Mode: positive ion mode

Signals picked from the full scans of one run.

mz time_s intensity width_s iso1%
287.246 23 4.5e5 2 12
203.153 23 1.2e5 2 -
146.118 23 1.1e5 2 -
132.194 23 1.0e5 2 -
90.054 23 8.2e4 2 2
133.080 23 7.4e4 2 -
449.081 23 3.6e4 2 14
427.099 23 9.7e4 2 13
116.071 23 8.2e4 2 4
144.103 23 6.9e4 2 -
247.044 23 2.7e4 3 7
152.058 24 1.5e5 2 5
160.134 24 1.2e5 1 7
188.129 24 3.6e4 1 14
136.062 24 2.3e4 1 -
204.126 24 7.2e5 2 7
134.118 24 2.4e4 3 -
136.932 25 2.2e4 9 -
203.053 25 1.9e4 4 -
177.957 25 9.6e4 9 -
110.009 31 2.0e4 7 16
84.960 31 9.1e5 1 -
232.931 31 1.2e5 1 -
298.045 31 1.0e5 1 -
279.097 31 6.1e4 1 16
316.055 31 3.8e4 1 -
152.058 32 2.6e5 2 4
174.040 32 6.8e4 2 -
136.062 32 1.9e4 2 -
113.035 33 3.0e4 1 -
186.113 33 2.3e4 2 -
124.040 33 3.8e4 2 6
139.051 33 2.5e4 2 -
226.961 33 2.5e4 3 -
174.995 33 1.4e5 3 4
219.020 33 1.4e5 3 -
237.027 33 3.4e4 2 -
201.007 33 3.4e4 2 -
188.024 33 2.5e4 3 -
110.976 33 2.5e4 3 -
169.037 34 1.0e5 2 -
110.013 34 3.4e4 2 -
170.013 34 3.1e4 3 5
236.073 34 2.0e4 11 -
113.964 34 3.5e4 135 6
204.125 34 6.5e5 2 7
134.118 34 2.9e4 2 -
123.058 34 3.8e5 2 4
133.033 35 6.0e4 2 -
150.059 35 2.8e4 2 -
265.026 35 2.0e4 3 -
308.093 35 8.5e4 3 10
137.048 36 3.2e6 3 6
159.030 36 1.9e5 3 -
220.999 36 1.1e5 3 7
119.035 36 5.5e4 3 -
137.320 36 5.2e4 3 -
110.036 36 2.1e4 1 -
128.951 40 2.0e4 202 -
348.071 41 4.8e4 4 11
153.041 41 3.8e4 3 5
141.959 43 3.1e4 89 -
248.149 45 2.5e4 6 12
202.180 46 6.6e4 5 11
329.028 50 6.3e4 6 12
261.057 50 4.5e4 7 9
152.057 50 1.9e4 9 -
171.536 50 1.9e4 6 12
113.036 51 2.8e4 5 -
267.059 51 1.3e5 4 8
95.049 52 1.9e4 4 -
136.078 52 1.6e5 4 -
165.057 52 1.2e5 4 8
182.081 52 1.1e5 4 9
123.045 52 6.5e4 4 7
119.050 52 5.0e4 4 8
147.044 52 4.4e4 4 9
248.149 56 2.3e4 7 13
132.102 60 3.9e4 3 -
216.056 60 3.4e4 2 8
84.960 61 9.4e5 1 -
298.045 61 1.1e5 1 -
215.923 61 4.2e4 1 -
88.953 61 2.6e4 2 -
141.001 61 2.2e4 1 -
385.127 62 2.6e4 5 16
613.158 62 1.1e5 4 19
651.105 62 2.6e4 4 21
307.084 63 5.9e5 4 20
326.057 63 1.7e5 4 21
484.116 63 4.9e4 4 15
345.032 63 5.5e4 5 23
327.057 63 1.9e4 6 21
110.009 70 2.7e4 125 -
290.086 74 4.4e4 5 11
268.103 75 3.7e5 5 9
136.063 75 1.1e5 5 5
158.027 78 2.5e4 409 -
218.145 78 1.9e4 3 11
236.070 80 3.0e4 23 -
322.054 87 1.8e4 7 -
152.058 88 3.6e5 5 -
306.081 88 6.9e4 7 -
284.099 88 5.3e4 6 -
574.160 88 4.8e4 4 20
137.047 89 7.2e5 6 4
559.150 89 2.6e5 4 17
220.999 89 2.4e4 7 -
291.070 89 3.4e5 8 9
307.045 89 9.3e4 9 10
353.040 89 3.1e4 6 -
214.919 91 9.0e5 1 -
84.960 91 8.4e5 1 1
232.930 91 1.0e5 1 -
238.886 91 9.2e4 2 -
298.045 91 9.2e4 1 -
241.981 91 3.4e4 2 -
362.890 91 2.9e4 2 -
88.953 91 2.4e4 2 -
141.000 91 1.9e4 16 -
214.090 92 6.8e4 212 -
236.070 93 2.9e4 21 -
173.078 99 8.2e4 5 6
143.997 103 1.1e5 59 -
128.019 103 2.1e4 88 -
188.066 106 4.8e4 3 7
166.086 114 3.4e5 2 8
149.059 114 2.0e4 3 11
120.082 114 2.0e6 3 7
103.055 114 2.4e5 2 6
250.038 114 3.5e4 2 11
95.049 114 2.9e4 3 6
118.065 114 2.6e4 3 -
320.096 116 3.7e4 2 12
240.102 118 2.0e4 2 15
250.093 118 3.5e4 2 8
488.235 118 2.2e4 2 17
214.919 121 9.2e5 1 4
84.960 121 8.6e5 1 -
298.044 121 7.4e4 1 -
398.197 121 3.6e4 2 -
316.054 121 2.8e4 1 9
88.953 121 2.3e4 2 -
172.073 126 1.3e6 2 5
128.047 126 2.8e5 2 -
172.309 126 1.9e4 1 -
217.104 127 7.2e5 2 6
230.141 128 1.1e5 2 10
279.157 128 6.8e4 2 14
384.116 128 8.1e4 2 13
247.128 129 1.8e4 2 -
232.154 130 3.6e4 2 -
232.157 133 7.4e5 2 9
302.196 134 3.2e4 2 12
391.227 135 1.9e4 2 56
261.133 138 1.9e5 2 -
298.097 138 1.9e5 2 10
136.062 138 4.1e4 2 5
360.019 138 2.2e4 2 13
485.356 140 3.9e4 2 26
243.184 140 3.3e4 2 -
188.071 140 9.3e5 2 8
146.060 140 1.2e5 2 7
118.065 140 6.2e4 2 6
205.097 140 3.9e4 2 11
170.060 140 2.5e4 2 11
305.158 146 8.3e4 2 11
283.175 146 2.7e4 2 11
214.919 151 1.1e6 1 4
84.960 151 8.9e5 1 -
186.924 151 2.0e5 2 -
344.879 151 2.0e5 1 -
232.930 151 1.2e5 1 -
298.045 151 6.8e4 2 13
362.890 151 3.3e4 2 -
88.953 151 2.5e4 2 -
125.987 152 2.0e5 149 -
167.013 152 2.2e4 117 -
349.184 153 6.7e4 2 12
327.200 153 3.0e4 2 12
344.227 153 2.0e4 2 15
246.170 156 3.0e4 2 -
710.078 156 5.4e4 2 -
709.937 156 5.4e4 2 -
709.795 156 4.2e4 2 7
710.221 156 3.9e4 2 -
828.091 156 3.5e4 2 5
827.923 156 2.5e4 2 133
710.362 156 2.4e4 2 -
828.421 156 2.2e4 2 -
316.212 157 2.7e5 2 13
246.170 159 3.0e4 2 -
393.208 160 4.2e4 2 14
388.253 160 3.2e4 2 15
777.885 162 1.2e5 2 9
778.138 162 1.1e5 2 3
777.633 162 6.7e4 2 36
778.387 162 5.6e4 2 -
948.964 162 3.1e4 2 -
787.369 162 1.9e4 2 49
758.977 162 1.4e5 2 4
758.776 162 1.3e5 2 10
759.170 162 1.1e5 2 -
759.373 162 6.7e4 2 -
948.461 162 6.6e4 2 11
948.209 162 5.6e4 2 92
758.573 162 5.5e4 2 58
766.562 162 3.0e4 2 -
766.359 162 2.6e4 3 14
766.762 162 2.2e4 2 -
947.961 162 2.2e4 2 -
749.371 163 2.4e4 2 8
432.279 165 4.0e4 2 17
437.235 165 3.4e4 2 18
599.389 166 3.6e4 2 26
476.307 170 3.3e4 2 17
481.261 170 2.3e4 2 20
393.201 173 1.8e4 2 41
520.332 174 2.4e4 2 20
97.992 179 5.2e4 126 -
214.920 181 1.1e6 1 4
84.960 181 9.2e5 1 -
232.930 181 1.2e5 1 -
88.953 181 2.6e4 2 -
258.215 184 6.2e4 2 -
515.420 184 2.5e4 2 28
239.088 189 4.5e4 3 9
182.191 190 8.9e4 2 11
241.105 191 2.5e4 2 -
430.243 193 3.6e4 2 19
259.203 196 2.0e4 3 16
769.158 200 4.9e4 3 -
846.070 200 3.5e4 4 -
185.114 200 3.4e4 2 -
769.518 200 2.1e4 3 -
845.963 200 3.2e4 4 -
846.271 200 2.0e4 4 -
705.310 200 3.3e4 4 -
240.150 201 1.9e4 2 17
214.919 211 9.8e5 1 -
84.960 211 8.3e5 1 -
232.930 211 1.1e5 1 -
298.044 211 4.9e4 1 -
171.148 212 2.1e4 2 9
218.212 213 9.3e4 2 10
714.855 216 2.0e4 2 70
695.881 216 4.5e4 2 74
476.908 216 2.7e4 2 73
706.870 216 1.9e4 2 82
233.080 217 1.5e5 2 9
760.582 237 2.2e4 24 -
214.920 241 9.2e5 1 -
84.960 241 8.4e5 1 -
298.045 241 3.8e4 2 -
241.982 241 2.5e4 3 -
471.183 253 2.7e4 2 19
435.167 256 1.6e5 3 16
246.244 256 1.5e5 2 13
187.127 256 9.2e4 2 10
479.142 256 2.8e4 3 19
261.110 259 4.2e4 3 -
261.110 264 1.2e5 3 11
214.919 271 9.2e5 1 4
84.960 271 8.2e5 1 -
298.044 271 3.8e4 2 -
250.177 278 2.1e4 6 13
158.154 279 1.0e5 3 8
225.198 283 4.1e4 3 13
292.153 284 1.9e4 3 17
309.132 291 2.1e4 2 15
274.276 294 4.7e5 3 13
299.183 294 3.1e4 3 12
130.967 294 2.6e4 177 -
230.249 296 3.2e4 3 14
290.270 297 8.8e4 2 15
616.177 299 3.5e4 3 36
214.920 301 8.4e5 1 4
84.960 301 7.2e5 1 -
186.924 301 1.6e5 2 -
344.879 301 1.5e5 2 -
232.930 301 8.9e4 1 -
298.045 301 3.3e4 1 -
362.890 301 2.7e4 2 -
200.238 304 3.1e4 2 13
142.976 305 3.4e4 272 -
288.291 305 4.8e4 2 17
215.158 306 3.2e4 2 -
491.228 306 3.2e4 2 22
242.285 307 2.0e5 2 13
214.252 309 1.8e4 3 -
230.246 313 6.1e4 2 14
344.281 314 2.6e4 3 18
280.263 319 6.3e4 2 19
174.127 319 2.0e4 3 12
387.323 320 4.4e4 3 20
437.192 325 2.5e4 3 20
429.368 326 2.0e4 3 25
346.199 326 1.8e4 3 18
459.245 327 7.0e5 3 19
475.221 327 1.6e5 3 19
459.465 327 3.4e4 2 -
238.112 327 3.1e4 2 22
288.200 328 1.9e4 3 15
413.337 329 5.9e4 3 21
302.305 330 4.2e4 2 18
81.521 330 2.4e4 177 -
214.919 331 9.0e5 1 4
84.960 331 7.9e5 1 -
344.879 331 1.6e5 1 -
279.096 331 4.7e4 1 15
298.045 331 3.2e4 2 -
288.200 334 2.9e4 3 15
354.284 337 9.8e4 3 14
359.239 337 8.7e4 3 14
337.105 337 4.0e5 3 14
468.309 337 2.1e4 2 24
228.270 341 2.1e4 3 -
300.290 343 2.8e4 3 17
282.281 344 3.0e5 3 15
289.143 344 6.8e4 2 13
372.311 349 1.9e5 2 18
258.278 349 2.4e4 3 15
255.193 350 3.6e4 3 14
304.301 350 2.6e4 3 18
299.220 351 1.6e5 3 -
494.323 351 3.0e4 7 24
343.245 351 3.8e4 3 17
321.264 351 2.1e4 3 -
502.292 354 1.8e4 3 22
544.338 355 2.0e4 3 26
526.291 358 1.9e4 3 26
398.328 359 1.1e5 3 20
568.337 359 2.7e4 3 28
478.294 360 5.0e4 3 21
502.293 360 8.6e4 3 21
325.320 360 3.4e4 3 19
214.920 361 9.4e5 1 4
84.960 361 7.5e5 1 -
298.045 361 3.5e4 1 -
520.341 361 2.2e5 3 20
544.341 361 1.6e5 2 23
104.106 361 6.0e4 3 5
279.647 361 4.0e4 3 25
291.646 361 3.5e4 3 29
459.355 361 2.6e4 3 24
369.351 365 2.2e4 76 -
448.343 366 6.2e4 3 25
424.342 367 1.8e5 3 21
496.339 370 2.0e5 3 19
267.648 370 3.7e4 3 22
518.322 370 1.9e4 3 23
104.106 370 2.9e4 3 6
480.309 373 2.7e4 5 -
752.515 376 6.8e4 3 33
269.210 376 1.7e5 3 12
313.236 376 7.0e5 2 12
708.487 377 1.9e5 3 30
357.261 377 9.5e4 3 16
291.254 377 4.3e4 3 16
713.442 377 3.5e4 3 29
336.309 377 2.1e4 3 17
492.240 377 1.9e4 3 18
454.294 377 3.1e5 3 17
335.278 377 5.0e4 3 -
246.623 377 3.4e4 3 21
476.274 377 2.8e4 3 20
436.282 377 2.8e4 3 18
664.462 378 3.2e5 3 31
669.418 378 5.6e4 3 26
450.357 378 2.2e4 3 24
496.339 379 2.6e6 3 27
518.322 379 6.2e5 2 18
267.648 379 4.5e5 3 21
496.567 379 1.5e5 3 20
580.292 379 9.5e4 3 -
515.315 379 5.6e4 2 48
496.745 379 5.4e4 2 -
309.625 379 3.4e4 3 29
534.292 379 3.1e4 2 23
496.859 379 3.0e4 2 42
478.329 379 2.9e4 3 21
459.247 379 2.5e4 2 20
518.552 379 2.3e4 2 -
597.281 379 2.2e4 3 26
620.435 379 5.0e5 3 25
104.106 379 1.3e5 4 4
625.392 379 7.9e4 3 27
276.654 379 4.5e4 3 26
480.310 379 3.8e4 3 22
339.288 379 2.2e4 3 21
444.367 380 2.2e4 2 26
576.409 380 5.7e5 3 23
576.655 380 2.0e4 2 -
559.383 380 1.8e4 3 -
581.367 380 1.1e5 3 25
522.355 381 8.0e4 3 20
532.387 381 5.0e5 3 21
365.135 381 3.6e4 3 19
537.341 381 1.4e5 3 25
515.358 381 2.4e4 3 -
